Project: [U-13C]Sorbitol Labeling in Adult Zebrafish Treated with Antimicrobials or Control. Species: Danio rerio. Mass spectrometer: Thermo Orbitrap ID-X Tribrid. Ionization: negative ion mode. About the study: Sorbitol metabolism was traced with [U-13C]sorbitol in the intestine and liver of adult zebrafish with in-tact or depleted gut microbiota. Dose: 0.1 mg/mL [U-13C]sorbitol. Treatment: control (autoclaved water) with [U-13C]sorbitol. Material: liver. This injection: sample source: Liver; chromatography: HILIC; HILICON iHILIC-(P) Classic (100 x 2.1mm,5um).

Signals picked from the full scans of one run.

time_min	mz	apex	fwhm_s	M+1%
8.61	187.003	3.3e3	4	-
8.62	217.005	1.0e4	4	-
8.62	147.030	6.7e3	4	-
8.62	87.009	4.1e3	5	-
8.62	102.056	3.6e3	4	-
8.62	99.020	3.0e3	5	-
8.62	248.975	3.0e3	8	-
8.64	89.025	1.0e5	2	-
8.64	128.010	3.5e3	16	-
8.64	116.035	3.2e3	4	-
8.64	283.266	3.1e3	4	-
8.65	122.976	3.8e3	11	-
8.66	173.424	2.9e3	5	-
8.67	112.052	7.8e3	11	-
8.68	124.991	5.1e3	11	-
8.69	271.004	1.8e4	11	4
8.69	119.976	9.3e3	10	-
8.69	106.042	3.5e3	5	-
8.69	196.054	3.4e3	7	-
8.69	99.008	2.9e3	11	-
8.69	156.997	2.9e3	19	-
8.71	134.895	4.9e3	12	-
8.72	96.970	5.9e3	4	-
8.72	98.972	4.6e3	10	-
8.72	121.031	4.5e3	5	-
8.73	208.986	3.7e3	5	-
8.73	181.966	3.0e3	8	-
8.73	89.026	2.8e3	12	-
8.74	146.966	4.3e4	7	-
8.74	156.991	2.0e4	10	-
8.74	119.976	4.0e3	8	-
8.74	145.051	3.1e3	10	-
8.75	365.135	4.2e3	10	-
8.75	262.104	3.2e3	8	-
8.75	191.067	3.2e3	9	-
8.76	208.985	7.7e3	8	-
8.78	155.065	4.5e3	32	-
8.79	227.065	8.4e3	11	-
8.79	109.041	5.7e3	10	-
8.79	292.058	5.2e3	7	-
8.79	208.057	3.6e3	10	-
8.79	143.108	3.4e3	8	-
8.80	128.035	3.8e4	13	-
8.80	145.052	5.1e3	3	-
8.81	119.037	1.2e4	19	-
8.81	141.020	1.0e4	21	-
8.81	466.124	6.4e3	8	18
8.81	227.066	5.4e3	5	-
8.81	230.039	5.2e3	11	-
8.81	347.103	3.4e3	12	-
8.81	203.020	3.2e3	8	-
8.82	74.025	8.0e4	4	-
8.82	132.868	1.7e4	26	-
8.82	291.131	4.4e3	7	-
8.83	313.113	6.5e3	7	18
8.84	127.052	1.1e5	5	-
8.84	230.041	3.3e3	10	-
8.85	101.025	7.8e3	8	-
8.85	106.042	5.3e3	4	-
8.86	487.179	1.5e4	8	19
8.86	147.030	1.3e4	16	-
8.86	136.863	3.8e3	9	-
8.86	113.024	3.3e3	41	-
8.87	145.058	9.5e3	2	-
8.87	211.001	5.7e3	7	-
8.88	161.046	5.3e4	13	-
8.88	145.058	6.8e3	3	-
8.88	109.041	5.9e3	14	-
8.89	401.131	1.1e5	11	-
8.89	377.086	1.2e4	14	15
8.89	134.866	9.2e3	25	-
8.89	96.970	7.0e3	6	-
8.89	156.028	3.9e3	7	-
8.90	239.115	6.1e3	7	12
8.90	156.998	4.6e3	8	-
8.90	165.040	4.3e3	13	-
8.91	114.936	3.9e4	20	-
8.91	68.996	2.6e4	4	-
8.91	175.024	9.4e3	4	-
8.91	106.041	6.5e3	16	-
8.91	87.045	6.1e3	9	-
8.91	75.009	4.2e3	5	-
8.92	404.105	3.4e4	13	13
8.92	239.117	3.4e3	9	21
8.93	104.035	1.6e4	7	-
8.93	308.099	1.1e4	9	14
8.94	146.046	1.2e4	6	-
8.94	92.025	2.9e3	42	-
8.96	74.025	6.6e4	4	-
8.96	146.046	9.0e3	7	-
8.97	106.041	6.0e3	5	-
8.97	121.032	3.0e3	4	-
8.98	124.007	8.7e4	7	-
8.99	117.019	1.6e4	31	4
8.99	270.103	4.6e3	7	-
8.99	82.041	4.3e3	6	-
8.99	342.074	3.7e3	8	-
8.99	136.863	3.4e3	9	-
8.99	96.976	3.3e3	24	-
9.00	320.093	9.7e4	8	7
9.01	109.041	5.0e3	47	-
9.02	114.936	5.8e4	4	-
9.02	74.025	1.1e4	4	-
9.02	99.008	3.0e3	18	-
9.03	68.996	4.2e4	24	-
9.03	120.038	2.1e4	14	-
9.03	106.041	1.0e4	11	-
9.04	146.966	6.3e4	9	-
9.04	126.031	2.9e3	13	-
9.06	88.004	4.0e3	7	-
9.07	121.039	3.7e3	18	-
9.10	114.936	7.6e4	16	-
9.10	116.935	2.2e4	19	-
9.10	175.020	5.2e3	8	-
9.10	114.019	4.9e3	10	-
9.12	119.037	1.3e4	5	-
9.12	114.020	3.2e3	11	-
9.13	175.029	1.9e4	9	-
9.13	200.050	5.2e3	11	14
9.13	260.002	3.8e3	8	-
9.13	98.972	3.8e3	22	-
9.13	175.032	3.2e3	8	-
9.14	238.021	4.1e4	9	-
9.14	174.017	4.0e3	11	-
9.14	211.001	3.3e3	10	-
9.14	113.025	3.1e3	12	-
9.15	104.035	2.3e4	2	-
9.16	87.009	2.8e4	11	-
9.16	149.945	6.2e3	50	-
9.16	351.057	5.1e3	7	16
9.16	121.031	3.6e3	23	-
9.17	115.004	2.8e4	7	-
9.17	127.897	1.8e4	23	-
9.19	156.998	3.8e3	38	-
9.19	95.025	3.2e3	44	-
9.20	147.946	1.4e4	39	-
9.21	71.014	3.0e3	5	-
9.23	74.025	9.3e3	8	-
9.23	148.061	4.4e3	9	-
9.23	121.031	4.3e3	13	-
9.23	243.011	3.6e3	7	-
9.24	195.051	2.0e4	8	6
9.25	106.042	3.0e3	2	-
9.26	446.151	3.2e3	9	23
9.27	254.016	4.3e4	13	-
9.27	101.024	1.7e4	14	-
9.27	88.041	5.3e3	5	-
9.28	136.863	3.2e3	8	-
9.28	180.031	3.0e3	5	-
9.28	228.993	3.0e3	13	-
9.29	281.087	3.9e3	9	-
9.30	78.959	3.2e4	10	-
9.31	404.105	5.3e4	9	10
9.31	179.056	2.1e4	7	6
9.31	377.086	1.6e4	10	12
9.31	226.996	7.5e3	13	-
9.31	423.112	6.1e3	10	-
9.31	483.133	3.6e3	12	-
9.32	110.985	2.7e4	10	-
9.32	112.999	9.4e3	55	-
9.32	221.066	9.3e3	12	-
9.33	236.004	4.8e3	28	-
9.34	134.866	6.9e3	14	-
9.34	87.009	4.9e3	4	-
9.34	157.087	3.2e3	24	-
9.35	68.996	4.7e4	4	-
9.35	103.040	3.2e4	62	-
9.35	101.024	1.8e4	5	-
9.35	171.102	3.6e3	39	-
9.36	173.424	3.0e3	13	-
9.36	109.041	2.8e3	5	-
9.37	156.991	2.7e4	39	-
9.37	99.009	3.1e3	22	-
9.38	83.025	2.5e4	49	-
9.38	127.015	6.8e3	41	-
9.39	141.020	1.1e4	20	-
9.39	143.991	3.3e3	9	-
9.40	99.006	7.2e3	44	-
9.40	156.001	4.6e3	67	-
9.40	174.992	4.0e3	62	-
9.40	116.035	3.6e3	27	-
9.41	68.996	4.3e4	19	-
9.41	94.981	3.8e4	32	-
9.41	134.894	3.8e3	15	-
9.43	136.863	3.4e3	10	-
9.45	121.032	3.3e3	5	-
9.46	120.038	2.1e4	4	-
9.46	175.085	3.5e3	6	-
9.47	112.052	1.4e4	39	-
9.47	278.073	3.3e3	11	-
9.48	256.091	8.6e3	11	-
9.49	195.051	5.4e4	7	5
9.49	237.084	1.4e4	8	5
9.49	349.184	6.5e3	7	23
9.49	259.066	5.9e3	9	-
9.49	210.065	5.3e3	10	-
9.49	371.166	4.3e3	6	-
9.49	111.020	2.9e3	6	-
9.50	85.029	5.1e3	23	-
9.50	232.046	3.6e3	8	-
